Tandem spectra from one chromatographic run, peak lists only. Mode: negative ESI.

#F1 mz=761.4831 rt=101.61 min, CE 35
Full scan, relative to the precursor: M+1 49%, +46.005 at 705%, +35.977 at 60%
507.1680;0.13
508.2646;0.17
631.8658;0.08
663.7172;0.07
699.8493;0.24
700.8234;0.18
701.7202;0.13
702.8466;0.14
703.7503;0.13
715.8056;0.13
716.8213;0.12
717.8665;0.38
718.7147;0.17
725.8087;0.08
743.5874;1.00
744.6490;0.80
745.6475;0.18
746.5901;0.10

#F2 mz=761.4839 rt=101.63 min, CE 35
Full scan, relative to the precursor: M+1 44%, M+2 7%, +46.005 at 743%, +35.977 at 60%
249.2103;0.08
275.2850;0.09
293.2478;0.16
507.4005;0.22
508.3308;0.15
511.0900;0.10
699.6036;0.30
701.5367;0.22
703.9676;0.11
715.1873;0.13
715.8366;0.12
716.7951;0.15
717.8164;0.25
725.3773;0.18
743.1152;0.35
743.7631;1.00
745.4273;0.56
746.4682;0.17

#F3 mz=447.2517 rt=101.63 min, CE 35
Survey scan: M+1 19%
279.2719;1.00

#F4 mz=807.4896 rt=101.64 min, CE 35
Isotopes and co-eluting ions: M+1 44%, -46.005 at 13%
507.6063;0.16
551.2427;0.16
595.2796;0.20
677.5887;0.17
691.5329;0.17
704.8081;0.28
724.9562;0.25
733.6800;0.16
744.9728;0.38
748.7220;0.16
749.8619;0.43
750.8563;0.16
762.8342;0.25
764.3637;0.37
765.5078;0.15
777.5421;0.19
790.7645;0.78
791.7460;1.00

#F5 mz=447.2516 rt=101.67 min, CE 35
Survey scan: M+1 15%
279.2587;1.00
429.2028;0.03

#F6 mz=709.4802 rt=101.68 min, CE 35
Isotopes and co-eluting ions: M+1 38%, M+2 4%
279.2223;1.00
280.3214;0.24
447.2614;0.15
448.1926;0.03
647.6870;0.02
649.5645;0.05
650.8587;0.03
666.3625;0.02
673.7547;0.02
691.4903;0.17
692.5974;0.07

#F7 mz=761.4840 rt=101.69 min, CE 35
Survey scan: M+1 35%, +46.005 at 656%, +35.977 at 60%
507.3332;0.07
508.3030;0.07
509.3754;0.09
699.8555;0.26
700.7097;0.07
701.7021;0.07
702.6308;0.07
703.6055;0.18
715.9858;0.14
717.7863;0.44
718.8706;0.22
725.8389;0.08
726.7353;0.12
742.9631;0.24
743.7578;1.00
744.6033;0.99
745.4490;0.09
746.7061;0.13

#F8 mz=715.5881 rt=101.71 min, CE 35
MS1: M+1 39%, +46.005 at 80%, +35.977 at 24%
461.3235;0.49
699.5784;1.00

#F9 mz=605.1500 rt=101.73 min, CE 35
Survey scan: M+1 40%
269.0509;1.00
311.1602;0.03
443.1041;0.06
455.0693;0.03
473.1317;0.26
543.5457;0.05
545.2564;0.37
559.0109;0.02
560.3437;0.04
561.5823;0.14
562.5114;0.02
563.1606;0.56
586.6539;0.04
587.6431;0.14

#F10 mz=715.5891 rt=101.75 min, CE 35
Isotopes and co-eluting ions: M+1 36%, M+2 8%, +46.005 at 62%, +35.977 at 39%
461.3815;0.42
697.3551;0.03
699.6212;1.00

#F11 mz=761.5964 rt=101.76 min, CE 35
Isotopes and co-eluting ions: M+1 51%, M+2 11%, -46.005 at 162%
507.3473;0.29
508.3185;0.17
605.4998;0.08
687.7319;0.10
699.7263;0.17
701.6150;0.14
703.7028;0.09
715.6804;0.12
716.6789;0.12
717.6909;0.48
725.4730;0.15
741.0110;0.14
742.2802;0.09
743.6259;1.00
744.6666;0.15
745.4637;0.22
746.5209;0.21
761.6003;0.89

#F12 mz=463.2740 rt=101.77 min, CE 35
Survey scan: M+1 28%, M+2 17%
209.0440;0.11
419.4220;0.06
445.3181;0.59
447.3681;1.00
448.2986;0.30

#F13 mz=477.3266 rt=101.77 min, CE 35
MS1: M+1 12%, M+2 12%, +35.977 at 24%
223.1709;0.10
459.3414;0.06
461.4398;1.00

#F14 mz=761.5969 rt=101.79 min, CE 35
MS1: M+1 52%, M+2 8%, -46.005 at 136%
507.3834;0.22
508.3140;0.13
549.4328;0.08
661.5732;0.06
699.2730;0.10
699.8735;0.15
701.3582;0.11
703.7026;0.17
715.6860;0.21
717.2874;0.30
717.9474;0.14
725.2150;0.06
725.9423;0.08
741.0761;0.15
743.5560;1.00
744.6398;0.18
745.6434;0.16
746.5983;0.21

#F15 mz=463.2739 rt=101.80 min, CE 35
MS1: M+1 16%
208.9984;0.10
419.3961;0.06
445.3447;0.51
446.4478;0.25
447.3088;1.00
448.4044;0.26

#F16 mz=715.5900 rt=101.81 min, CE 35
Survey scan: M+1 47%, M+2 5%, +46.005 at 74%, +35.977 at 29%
461.3505;0.47
462.4673;0.28
670.2570;0.02
699.6397;0.76
700.6562;1.00

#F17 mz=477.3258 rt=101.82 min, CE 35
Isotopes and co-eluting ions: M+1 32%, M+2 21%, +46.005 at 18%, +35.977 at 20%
223.1095;0.11
433.5049;0.06
459.3788;0.07
461.3598;1.00

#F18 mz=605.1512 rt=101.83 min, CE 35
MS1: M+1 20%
269.0999;1.00
311.2424;0.05
443.2246;0.04
473.1687;0.32
543.6946;0.02
545.2580;0.40
547.5093;0.02
559.6669;0.04
560.6642;0.06
561.5841;0.12
563.1336;0.62
586.4102;0.05
587.4529;0.15

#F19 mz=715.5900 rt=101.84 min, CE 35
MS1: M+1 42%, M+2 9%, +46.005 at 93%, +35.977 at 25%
461.3871;0.56
462.4832;0.31
671.9251;0.02
698.9805;0.06
699.7988;0.92
700.6683;1.00

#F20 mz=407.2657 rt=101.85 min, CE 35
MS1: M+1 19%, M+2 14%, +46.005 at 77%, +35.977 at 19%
363.3394;0.03
389.3516;1.00
390.3221;0.52

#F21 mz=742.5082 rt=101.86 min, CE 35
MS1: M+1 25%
412.2371;1.00
697.4656;0.02
698.6793;0.03
723.9127;0.05
724.7276;0.09

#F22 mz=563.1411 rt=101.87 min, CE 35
269.1511;1.00
311.1194;0.05
371.1396;0.04
431.2421;0.16
443.0955;0.04
501.4207;0.03
518.9205;0.04
519.6202;0.09
544.3841;0.04
545.5405;0.12

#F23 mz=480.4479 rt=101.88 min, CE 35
218.0013;0.07
280.9996;0.32
331.0332;0.26
376.4333;0.09
386.3900;0.09
390.2543;0.16
418.4648;0.19
420.4550;0.08
434.4703;0.17
435.7578;0.24
436.5081;0.67
437.3961;0.31
449.0415;0.11
450.3802;0.06
461.4510;0.06
462.4734;1.00
463.4855;0.81
464.3900;0.78

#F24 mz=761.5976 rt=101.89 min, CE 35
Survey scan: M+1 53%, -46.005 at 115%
507.3455;0.15
508.3782;0.13
658.6849;0.12
697.9885;0.11
699.7546;0.22
700.7807;0.42
715.8657;0.25
716.6620;0.22
717.6991;0.48
718.7023;0.34
725.8434;0.17
742.9061;0.52
743.7945;0.63
744.6046;1.00
745.6398;0.15
746.2885;0.22
746.9255;0.15
747.5888;0.21

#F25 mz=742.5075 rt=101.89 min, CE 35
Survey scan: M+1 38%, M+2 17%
412.2871;1.00
698.4600;0.02
723.6724;0.04
724.5048;0.11

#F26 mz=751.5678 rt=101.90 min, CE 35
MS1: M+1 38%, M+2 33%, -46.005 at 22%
479.4948;0.10
595.6949;0.09
621.5797;0.11
647.8787;0.09
663.2734;0.11
667.0261;0.11
677.2662;0.10
689.7366;0.18
690.9927;0.20
691.7306;0.16
693.6838;0.20
706.9453;0.17
707.6968;0.20
715.3437;0.41
716.4338;0.16
730.9141;0.39
732.6976;0.53
733.6299;1.00

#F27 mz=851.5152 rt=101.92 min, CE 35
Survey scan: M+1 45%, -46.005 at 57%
537.5743;0.25
623.6551;0.17
633.8665;0.37
767.1670;0.17
771.5775;0.20
773.5873;0.17
790.6404;0.35
791.5536;0.82
792.2610;0.24
805.1291;0.37
811.2442;0.19
815.5191;0.35
816.6667;0.16
817.6736;0.26
830.5099;0.22
832.8569;1.00
833.7277;0.71
835.6473;0.26

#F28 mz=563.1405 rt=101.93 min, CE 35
269.0226;1.00
311.1621;0.04
356.2653;0.02
371.3832;0.02
413.2368;0.02
431.2209;0.19
443.0679;0.03
501.6106;0.03
503.4488;0.03
518.4808;0.05
519.5754;0.12
543.0504;0.02
544.3846;0.04
545.5421;0.09

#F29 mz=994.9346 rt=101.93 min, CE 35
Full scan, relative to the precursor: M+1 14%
537.3069;0.14
630.8722;0.11
638.8469;0.12
723.4019;0.25
724.7938;0.22
747.2959;0.09
790.9752;0.07
794.7037;0.12
824.9192;0.17
892.5491;0.06
923.7574;0.07
934.7577;0.08
948.7271;0.11
954.9165;0.21
974.7913;0.19
975.6367;0.07
976.8770;1.00
977.7502;0.08

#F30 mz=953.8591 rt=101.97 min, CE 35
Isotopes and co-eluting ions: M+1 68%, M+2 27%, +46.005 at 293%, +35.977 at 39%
699.5900;0.93
937.8123;1.00

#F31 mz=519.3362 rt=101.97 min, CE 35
265.0998;0.13
266.1137;0.02
463.3718;0.03
465.4745;0.02
475.3505;0.35
476.3401;0.09
477.2894;0.02
491.2945;0.02
501.3546;1.00
502.4030;0.35
503.4002;0.37
504.4141;0.11

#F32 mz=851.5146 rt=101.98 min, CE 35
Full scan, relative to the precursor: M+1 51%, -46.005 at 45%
517.7617;0.31
579.6136;0.24
580.8695;0.37
607.8862;0.34
608.7897;0.36
679.6733;0.32
705.1127;0.33
763.0214;0.38
783.4573;0.39
790.5225;0.28
791.8373;0.42
793.7057;0.32
806.5692;0.33
807.3810;0.55
830.8116;0.26
832.7274;0.85
833.5986;1.00
835.8408;0.47

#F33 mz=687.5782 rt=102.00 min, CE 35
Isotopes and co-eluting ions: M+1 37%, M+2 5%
255.2372;0.02
641.1774;0.13
641.7955;1.00
643.1151;0.04
643.7727;0.04
651.4271;0.03
669.4213;0.04
671.4440;0.03

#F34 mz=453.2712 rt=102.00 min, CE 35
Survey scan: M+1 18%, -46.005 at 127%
391.3806;0.20
395.4498;0.08
407.2852;1.00
408.4942;0.04
409.4026;0.08
417.4325;0.02
434.9262;0.08

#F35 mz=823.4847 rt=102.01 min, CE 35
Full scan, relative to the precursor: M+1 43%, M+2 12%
251.2639;0.27
289.1162;0.45
719.7380;0.18
722.9357;0.17
733.8405;0.20
747.4727;0.16
759.2088;0.30
760.6794;0.22
762.6996;0.34
763.6686;0.64
776.6851;0.18
777.3605;1.00
778.7250;0.31
779.4891;0.31
786.6874;0.41
787.4279;0.62
804.7172;0.72
805.6726;0.63

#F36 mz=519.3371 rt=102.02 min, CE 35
265.0488;0.12
266.0851;0.03
463.4084;0.04
465.3782;0.02
475.3621;0.36
476.4072;0.13
477.4074;0.02
501.4216;1.00
502.4390;0.35
503.3897;0.39
504.4086;0.13

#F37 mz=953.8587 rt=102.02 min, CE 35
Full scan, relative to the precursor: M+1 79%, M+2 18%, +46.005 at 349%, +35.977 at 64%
699.1276;0.05
699.7445;0.65
935.8527;0.02
937.8375;1.00

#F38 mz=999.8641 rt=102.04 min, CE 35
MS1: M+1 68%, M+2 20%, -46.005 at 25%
487.2810;0.18
550.4808;0.03
561.6500;0.04
655.7823;0.06
703.5190;0.06
709.5770;0.04
713.9688;0.13
744.8011;0.11
826.5299;0.07
859.4845;0.04
868.7339;0.11
930.1620;0.05
938.1136;0.09
939.9486;0.04
956.8813;0.04
981.4397;0.99
982.4309;1.00

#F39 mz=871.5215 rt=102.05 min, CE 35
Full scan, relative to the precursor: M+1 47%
383.3167;0.06
531.0402;0.07
599.1680;0.08
627.3963;0.06
697.2954;0.07
707.4903;1.00
725.4791;0.98
737.7812;0.08
763.0634;0.09
768.1428;0.08
783.7748;0.09
787.9095;0.07
811.3093;0.17
827.3653;0.54
831.0451;0.09
841.7862;0.08
853.2220;0.20
853.9869;0.15

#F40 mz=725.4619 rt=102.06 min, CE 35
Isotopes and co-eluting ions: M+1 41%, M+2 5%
285.2450;0.10
413.2709;0.10
431.2934;0.20
457.3929;0.10
561.5723;0.09
579.4544;1.00
593.0256;0.20
641.0942;0.14
660.9710;0.06
663.8444;0.08
664.7593;0.14
665.6062;0.09
666.5690;0.11
680.4615;0.07
681.4642;0.13
704.9235;0.15
706.5002;0.24
707.5970;0.39

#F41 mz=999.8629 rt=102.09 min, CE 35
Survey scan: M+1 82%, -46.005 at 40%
501.5461;0.03
587.3174;0.06
664.7222;0.03
703.7681;0.03
745.4460;0.03
761.3706;0.05
857.8654;0.12
897.6514;0.13
909.1378;0.04
955.4719;0.10
981.5535;1.00
982.7222;0.48
998.1698;0.04

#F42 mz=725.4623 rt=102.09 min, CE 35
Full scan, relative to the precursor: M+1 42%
285.2333;0.12
311.2671;0.07
413.4197;0.09
431.2779;0.13
550.7422;0.04
579.5007;1.00
593.0259;0.08
634.8922;0.04
640.9719;0.06
665.5859;0.07
678.4550;0.04
680.5986;0.07
681.6926;0.05
688.6718;0.05
690.8719;0.04
704.9899;0.07
706.6115;0.19
707.4967;0.22

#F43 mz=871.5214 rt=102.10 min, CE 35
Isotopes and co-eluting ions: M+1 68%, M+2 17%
600.2950;0.04
618.0717;0.05
624.3347;0.04
707.4389;1.00
724.5940;0.04
725.5502;0.43
801.4653;0.03
802.7267;0.03
803.5166;0.03
807.3162;0.03
812.1418;0.03
827.4813;0.55
829.5923;0.04
835.6583;0.05
839.3029;0.03
843.6383;0.04
852.6781;0.06
853.6806;0.07

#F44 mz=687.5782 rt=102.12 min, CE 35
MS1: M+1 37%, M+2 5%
325.4041;0.03
368.8087;0.03
497.6932;0.04
556.4348;0.03
606.3775;0.03
609.7030;0.06
628.5582;0.06
641.3613;0.17
642.6683;1.00
643.7055;0.15
644.7562;0.12
645.6760;0.04
660.4872;0.03
669.4639;0.06
670.5830;0.12
671.5308;0.10
672.6555;0.10
683.2134;0.06

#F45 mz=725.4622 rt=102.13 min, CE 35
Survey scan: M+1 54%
267.3227;0.04
285.2227;0.07
311.2819;0.03
413.3658;0.08
431.3240;0.12
467.3450;0.03
579.4354;1.00
580.4549;0.29
639.3558;0.03
663.4471;0.04
665.5093;0.05
667.7038;0.04
679.7828;0.03
681.6110;0.05
682.6964;0.04
707.5228;0.22
708.4981;0.08
711.3336;0.06

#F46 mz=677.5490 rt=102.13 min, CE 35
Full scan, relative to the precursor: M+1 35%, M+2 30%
589.4771;0.07
591.6469;0.15
599.7226;0.07
605.2775;0.06
616.2803;0.08
617.0164;0.17
617.6683;0.08
619.6581;0.32
621.4563;0.23
632.7353;0.11
633.6366;0.14
635.1423;0.66
635.8839;0.08
639.4905;0.06
642.9835;0.12
643.7459;0.07
660.7801;0.49
661.7457;1.00

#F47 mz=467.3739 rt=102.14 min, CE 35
405.4409;0.22
421.3833;0.09
431.3686;0.08
449.2893;1.00
450.3277;0.19
451.2815;0.03

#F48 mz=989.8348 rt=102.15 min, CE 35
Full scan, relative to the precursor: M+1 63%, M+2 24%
607.2878;0.32
619.4940;0.46
643.4656;0.27
678.8668;0.41
734.9595;0.24
846.5143;0.24
929.5565;0.48
931.8755;0.21
944.9423;0.26
945.8726;1.00
955.2354;0.29
971.8853;0.40
973.0721;0.53

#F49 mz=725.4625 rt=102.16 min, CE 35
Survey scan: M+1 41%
285.2865;0.10
286.3397;0.08
311.3013;0.06
413.4819;0.13
431.4166;0.31
432.4926;0.10
507.3651;0.04
579.4348;1.00
580.4161;0.51
623.8026;0.04
639.4338;0.04
665.5418;0.04
666.5690;0.06
681.7452;0.06
707.5059;0.37
708.5964;0.22
709.6837;0.04
711.6559;0.07

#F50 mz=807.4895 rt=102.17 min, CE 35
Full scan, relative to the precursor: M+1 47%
513.0438;0.16
551.6912;0.14
607.6424;0.15
691.4692;0.13
719.6931;0.24
733.7844;0.15
742.8961;0.20
745.2275;0.20
746.7261;0.22
747.6943;0.39
749.1062;0.23
760.6329;0.17
761.3506;0.76
762.6536;0.27
763.7689;0.21
771.5581;0.13
788.7186;1.00
789.7039;0.72

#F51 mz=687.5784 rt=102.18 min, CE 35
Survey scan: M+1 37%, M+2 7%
497.3928;0.08
581.0683;0.07
589.6904;0.07
591.5510;0.10
601.3971;0.13
627.7508;0.21
628.5703;0.12
629.4855;0.23
631.6750;0.08
634.1097;0.11
643.2093;0.59
643.8637;0.54
645.5822;0.46
648.9492;0.10
653.6084;0.10
661.6639;0.09
671.5846;1.00
672.5933;0.18

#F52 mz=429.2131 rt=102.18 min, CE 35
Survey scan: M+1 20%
143.9769;0.16
158.8696;0.19
159.8018;0.03
160.8979;0.11
161.9141;0.08
175.9948;0.12
176.9317;0.08
366.3078;0.04
368.3797;0.05
369.3271;0.03
383.2928;0.03
384.4050;0.04
393.3154;0.20
396.2202;0.13
399.3792;0.06
409.1457;0.08
411.2980;1.00
414.3499;0.29

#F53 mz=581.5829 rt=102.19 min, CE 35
281.1458;0.05
327.0732;0.04
337.2784;0.04
381.3443;0.05
475.4779;0.04
477.4807;0.05
491.4935;0.08
518.4338;0.04
519.5688;0.18
520.5742;0.04
521.3826;0.16
523.4561;0.18
535.4587;0.11
537.4432;0.30
545.3547;0.10
547.4864;0.06
563.4366;1.00
564.4678;0.04

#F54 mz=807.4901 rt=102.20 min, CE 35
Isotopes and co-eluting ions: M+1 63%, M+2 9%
577.4554;0.10
638.9340;0.09
671.5543;0.14
677.5310;0.09
699.4311;0.16
715.9584;0.11
733.6257;0.10
745.6172;0.09
746.7781;0.15
747.5505;0.32
748.9420;0.19
749.7725;0.12
761.3765;0.54
762.6287;0.17
763.8397;0.18
771.1771;0.25
788.6114;0.53
789.6669;1.00

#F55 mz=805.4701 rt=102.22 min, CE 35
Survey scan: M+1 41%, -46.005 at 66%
633.5861;0.04
663.6722;0.04
713.7664;0.06
730.3514;0.07
731.8221;0.09
733.4589;0.06
737.6060;0.04
743.9498;0.09
745.5142;0.06
747.7116;0.06
758.0660;0.08
759.3685;1.00
760.5419;0.06
761.6131;0.15
769.6415;0.05
777.3854;0.05
786.6098;0.15
787.6385;0.41

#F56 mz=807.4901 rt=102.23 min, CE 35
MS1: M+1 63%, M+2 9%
458.5366;0.08
616.3875;0.07
619.6490;0.08
621.3432;0.07
725.1380;0.08
735.4440;0.08
745.5397;0.08
746.5645;0.09
747.8270;0.20
748.6147;0.10
749.6825;0.09
750.8821;0.11
761.7165;0.10
763.8914;0.32
771.7862;0.08
777.6755;0.09
789.6714;1.00
790.7065;0.42

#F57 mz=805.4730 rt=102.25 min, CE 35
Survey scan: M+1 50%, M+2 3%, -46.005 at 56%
474.0311;0.03
635.2554;0.03
684.0820;0.03
713.6092;0.03
730.5709;0.04
731.7570;0.08
743.6698;0.07
744.8467;0.04
745.8026;0.07
747.7911;0.08
759.3322;1.00
760.7504;0.12
761.7909;0.16
768.9647;0.04
769.7128;0.04
777.0349;0.07
786.8891;0.13
787.7748;0.27

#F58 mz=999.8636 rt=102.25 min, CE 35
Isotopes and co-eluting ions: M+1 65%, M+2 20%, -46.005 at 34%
491.4811;0.29
503.2271;0.10
521.4978;0.13
636.7578;0.10
719.2947;0.12
745.4152;0.07
827.3079;0.28
886.4869;0.13
903.0642;0.27
982.6063;0.75
983.5901;1.00
996.8052;0.25

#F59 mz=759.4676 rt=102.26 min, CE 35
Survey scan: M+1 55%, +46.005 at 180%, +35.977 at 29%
249.1777;0.18
291.2805;1.00
413.3250;0.03
509.2979;0.24
523.3927;0.04
527.1900;0.35
675.2425;0.03
695.0386;0.03
699.3896;0.03
702.6559;0.03
703.6652;0.02
704.4901;0.02
712.4821;0.16
713.5737;0.11
714.7506;0.03
715.7218;0.07
723.1270;0.02
741.5508;0.06

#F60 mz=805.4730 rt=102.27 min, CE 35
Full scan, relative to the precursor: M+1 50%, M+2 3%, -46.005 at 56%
502.9867;0.08
661.4653;0.08
703.7504;0.14
715.8754;0.15
743.4418;0.12
744.8461;0.14
745.9425;0.29
746.7504;0.24
747.6637;0.12
748.6702;0.20
758.3652;0.13
759.6012;0.30
760.4704;0.76
761.6680;0.15
769.6306;0.15
770.5153;0.09
787.6652;1.00
788.7772;0.65

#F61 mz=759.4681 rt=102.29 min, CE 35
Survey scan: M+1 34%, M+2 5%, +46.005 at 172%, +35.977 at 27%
249.3021;0.13
273.3382;0.02
291.3604;1.00
413.3109;0.03
484.9529;0.02
509.1234;0.30
523.4443;0.02
527.2635;0.27
654.9532;0.03
702.5269;0.03
712.5034;0.10
713.4573;0.08
714.6683;0.02
715.6597;0.04
741.4627;0.05

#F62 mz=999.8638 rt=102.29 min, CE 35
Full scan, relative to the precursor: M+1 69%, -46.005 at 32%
451.5434;0.07
531.8862;0.06
745.7109;0.07
760.6829;0.09
832.1742;0.06
834.4194;0.09
855.8011;0.10
870.1945;0.06
898.1089;0.06
944.0344;0.05
954.1926;0.11
957.0452;0.07
959.2012;0.05
967.4794;0.12
981.5922;0.13
982.5671;1.00
983.5015;0.30
985.5579;0.07

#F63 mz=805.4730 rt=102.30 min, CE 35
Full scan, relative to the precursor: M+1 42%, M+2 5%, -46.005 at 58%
577.7618;0.12
633.7239;0.12
635.0587;0.11
673.9149;0.12
731.8549;0.20
743.5735;0.21
744.6347;0.14
745.7893;0.56
746.8757;0.16
747.7753;0.39
759.7606;0.30
760.5516;1.00
761.5142;0.34
762.4337;0.11
775.5720;0.14
778.4145;0.11
787.7044;1.00
788.7745;0.53

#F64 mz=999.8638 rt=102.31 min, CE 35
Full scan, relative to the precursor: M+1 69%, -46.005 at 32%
503.8393;0.16
531.6465;0.08
590.4604;0.06
613.8064;0.09
654.7265;0.09
833.3280;0.07
843.7742;0.10
856.7404;0.11
864.6859;0.06
914.0286;0.13
941.8706;0.20
942.5471;0.06
957.8510;0.16
958.6641;0.06
959.8049;0.11
968.2710;0.19
983.4783;1.00
984.5077;0.23

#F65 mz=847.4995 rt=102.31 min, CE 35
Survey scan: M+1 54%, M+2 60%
683.4632;0.05
701.5353;1.00
802.6840;0.02
828.7475;0.03
829.7219;0.06

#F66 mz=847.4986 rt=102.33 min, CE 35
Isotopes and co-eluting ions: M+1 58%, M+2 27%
555.4793;0.02
683.4858;0.05
701.4706;1.00
829.1412;0.02
829.8674;0.02

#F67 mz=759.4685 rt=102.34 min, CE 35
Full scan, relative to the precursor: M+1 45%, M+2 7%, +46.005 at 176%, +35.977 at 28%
250.3160;0.07
291.2683;1.00
292.2693;0.49
507.3987;0.17
509.2068;0.16
510.3214;0.32
527.2749;0.14
528.1918;0.29
697.8072;0.07
702.6055;0.07
713.5408;0.07
714.5656;0.11
715.6613;0.15
716.5792;0.10
741.6325;0.15
742.6851;0.09
743.6664;0.06
745.5619;0.16

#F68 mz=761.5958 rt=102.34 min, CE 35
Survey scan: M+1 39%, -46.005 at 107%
291.2607;0.38
292.2487;0.51
293.2562;0.22
507.3098;0.37
508.2745;0.19
699.7239;0.43
701.3596;0.21
703.7216;0.30
715.5319;0.32
716.6688;0.24
717.7673;0.66
725.5305;0.17
740.7814;0.32
742.9478;0.16
743.6887;1.00
744.8812;0.41
745.6234;0.33
746.5250;0.20

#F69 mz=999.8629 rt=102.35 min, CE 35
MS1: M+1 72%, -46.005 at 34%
605.4321;0.50
673.3207;0.07
713.3859;0.25
745.5380;0.17
755.6157;0.28
759.8357;0.05
825.7823;0.06
869.6877;0.11
885.7422;0.07
887.4299;0.06
939.9877;0.15
956.9906;0.10
957.8429;0.06
983.6680;1.00
984.7012;0.28
993.7578;0.13

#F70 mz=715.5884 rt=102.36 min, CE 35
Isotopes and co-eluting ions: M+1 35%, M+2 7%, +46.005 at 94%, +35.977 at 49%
461.3532;0.45
699.6130;1.00

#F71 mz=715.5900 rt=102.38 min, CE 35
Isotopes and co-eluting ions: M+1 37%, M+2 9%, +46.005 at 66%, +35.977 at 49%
461.4656;0.45
699.5894;1.00

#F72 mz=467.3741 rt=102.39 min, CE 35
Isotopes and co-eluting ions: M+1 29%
405.4400;0.31
409.3380;0.02
421.3916;0.11
423.4417;0.07
431.4781;0.09
449.3535;1.00
450.3496;0.17

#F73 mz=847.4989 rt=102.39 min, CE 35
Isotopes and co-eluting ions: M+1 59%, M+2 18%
683.5644;0.02
684.5700;0.05
701.4075;0.26
702.5753;1.00
785.6599;0.02
787.6856;0.03
803.6688;0.04
804.5353;0.02
829.7037;0.10
830.7066;0.04

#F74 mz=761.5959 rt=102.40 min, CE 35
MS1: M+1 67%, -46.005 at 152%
292.2779;0.11
293.1317;0.12
507.3003;0.40
508.3304;0.14
675.4995;0.21
699.7291;0.31
701.6680;0.10
703.6770;0.15
715.5392;0.43
716.9979;0.22
717.9037;0.38
725.3560;0.11
740.9401;0.15
742.9487;0.18
743.6902;1.00
744.6391;0.26
745.5622;0.21
746.4936;0.26

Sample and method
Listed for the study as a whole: Petroselinum crispum, blank sample
Acquired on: LTQ-FT (Thermo Fisher Scientific)
Sample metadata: cultivar: Paramount; treatment: greenhouse grown; organism: Petroselinum crispum
Dataset: LC-MS analysis of parsley
